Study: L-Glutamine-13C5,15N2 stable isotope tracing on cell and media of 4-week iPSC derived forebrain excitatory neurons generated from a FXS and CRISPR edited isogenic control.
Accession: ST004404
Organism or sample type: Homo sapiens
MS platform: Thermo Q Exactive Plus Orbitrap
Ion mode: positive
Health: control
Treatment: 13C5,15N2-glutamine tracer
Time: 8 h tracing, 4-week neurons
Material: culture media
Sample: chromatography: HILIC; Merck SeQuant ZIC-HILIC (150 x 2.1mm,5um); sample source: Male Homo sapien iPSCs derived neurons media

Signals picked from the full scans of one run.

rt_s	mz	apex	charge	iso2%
452	72.081	2.6e6	-	-
452	250.051	1.2e6	-	-
452	263.074	1.1e6	1	-
453	146.118	1.8e7	1	5
453	234.077	5.9e6	1	5
453	244.098	1.9e6	-	-
453	87.045	1.5e6	-	-
453	121.069	1.1e6	-	-
456	116.071	3.1e6	-	-
456	90.055	2.8e6	-	-
456	114.067	2.5e6	-	-
456	391.102	2.1e6	1	-
456	203.053	1.9e6	1	-
458	120.066	5.4e7	1	-
458	102.055	1.1e7	1	-
458	74.061	1.0e7	1	-
458	217.062	8.1e6	1	5
458	74.097	6.6e6	-	-
458	195.080	3.6e6	-	-
458	104.107	3.1e6	-	-
458	233.036	1.5e6	-	-
458	132.102	9.8e5	-	-
458	124.079	8.7e5	-	-
460	86.097	8.9e5	-	-
462	114.067	7.1e6	-	-
462	281.095	2.6e6	1	-
463	90.055	1.7e7	-	-
463	133.074	1.3e7	-	-
463	132.027	1.4e6	-	-
465	136.048	2.0e6	-	-
465	316.140	1.2e6	-	-
466	132.084	3.6e6	-	-
466	113.108	3.1e6	-	-
466	132.091	1.2e6	-	-
466	170.058	9.1e5	-	-
466	221.019	9.1e5	-	-
467	133.074	1.6e7	1	-
467	263.146	5.7e6	1	-
467	154.059	2.4e6	-	-
467	284.106	8.9e5	-	-
469	132.077	1.3e9	1	-
469	280.092	2.7e7	-	-
469	90.055	2.3e7	-	-
469	114.067	1.2e7	1	-
469	258.099	1.5e6	-	-
469	353.185	8.2e5	-	-
469	362.084	7.9e5	-	-
470	104.107	1.0e7	1	-
470	296.066	4.0e6	-	-
470	389.179	3.8e6	1	-
470	537.195	2.2e6	1	-
472	132.072	1.1e7	-	-
473	258.110	2.2e8	1	1
473	133.080	6.0e7	1	-
473	114.067	1.1e7	-	-
473	106.087	7.1e6	-	-
473	515.213	2.7e6	1	-
473	132.085	2.3e6	-	-
473	132.127	1.6e6	-	-
473	154.079	9.3e5	-	-
473	91.059	8.5e5	-	-
475	89.055	4.0e7	-	-
475	177.090	1.9e7	-	-
475	153.090	9.7e6	-	-
475	147.076	8.7e6	1	-
475	156.077	8.3e6	-	-
475	132.067	2.5e6	-	-
475	132.089	1.5e6	-	-
475	343.164	1.1e6	-	-
476	136.077	3.3e6	-	-
477	176.069	9.0e6	-	-
477	106.087	8.2e6	1	-
477	107.079	5.9e6	-	-
477	131.047	4.4e6	-	-
477	132.057	1.7e6	-	-
477	150.087	1.7e6	-	-
477	446.159	8.6e5	-	-
477	158.046	7.9e5	-	-
479	154.087	2.9e8	-	-
479	136.064	2.4e8	1	1
479	104.107	1.2e7	-	-
479	153.084	7.7e6	-	-
479	148.074	7.4e6	-	-
479	135.060	6.5e6	-	-
479	88.076	5.4e6	-	-
479	152.093	3.2e6	-	-
479	149.071	2.2e6	-	-
479	156.092	2.1e6	-	-
479	151.084	1.9e6	-	-
479	332.562	1.4e6	-	-
479	86.097	1.4e6	-	-
479	146.165	1.4e6	-	-
479	149.083	1.3e6	-	-
479	134.057	1.3e6	-	-
479	150.080	1.1e6	-	-
479	152.081	9.4e5	-	-
480	348.070	2.1e6	1	-
480	149.077	1.5e6	-	-
480	171.076	1.4e6	-	-
480	158.059	1.2e6	-	-
